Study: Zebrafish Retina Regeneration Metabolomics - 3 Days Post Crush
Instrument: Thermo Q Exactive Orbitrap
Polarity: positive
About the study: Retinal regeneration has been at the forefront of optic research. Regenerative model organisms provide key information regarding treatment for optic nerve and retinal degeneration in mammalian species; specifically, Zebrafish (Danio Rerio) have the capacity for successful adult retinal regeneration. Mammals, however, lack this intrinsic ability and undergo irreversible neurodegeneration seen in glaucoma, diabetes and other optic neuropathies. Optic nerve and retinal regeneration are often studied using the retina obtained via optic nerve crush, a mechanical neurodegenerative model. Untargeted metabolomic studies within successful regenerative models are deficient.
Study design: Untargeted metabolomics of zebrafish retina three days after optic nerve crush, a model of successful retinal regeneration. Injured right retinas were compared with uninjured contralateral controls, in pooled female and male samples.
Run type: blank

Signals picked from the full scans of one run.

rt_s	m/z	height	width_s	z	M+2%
8	122.097	1.6e7	9	-	-
8	149.117	4.4e5	9	-	-
8	137.107	1.0e5	10	-	-
8	108.083	1.0e5	28	-	-
15	217.107	5.8e6	7	-	-
19	122.097	1.6e7	13	-	-
19	149.117	4.3e5	9	-	-
19	137.107	1.0e5	7	-	-
24	122.097	1.6e7	4	-	-
27	137.107	1.1e5	7	-	-
29	217.107	5.9e6	13	-	-
29	149.117	4.4e5	8	-	-
30	122.097	1.6e7	12	-	-
30	163.133	1.6e6	21	-	-
36	122.097	1.6e7	3	-	-
37	114.092	7.5e6	6	-	-
38	536.165	4.4e5	4	1	22
38	663.453	1.4e5	5	1	-
38	610.184	1.4e5	6	-	-
38	702.213	1.0e5	4	-	-
39	114.092	8.0e6	15	-	-
39	371.101	3.6e5	5	-	-
39	223.064	3.0e5	6	-	-
39	312.326	1.9e5	4	-	-
39	250.118	1.6e5	4	-	-
39	628.194	1.3e5	4	-	-
39	445.120	1.1e5	5	-	-
39	149.045	7.1e4	4	-	-
39	224.063	5.8e4	4	-	-
40	122.097	1.7e7	6	-	-
40	284.295	4.0e5	6	1	-
40	166.086	1.5e5	9	-	-
40	226.123	1.0e5	4	-	-
41	217.107	7.4e6	12	-	-
41	191.164	2.0e5	6	-	-
41	299.062	1.3e5	5	-	-
41	137.107	1.1e5	19	-	-
41	192.138	8.4e4	7	-	-
41	191.128	8.0e4	9	-	-
43	163.133	5.5e6	4	1	1
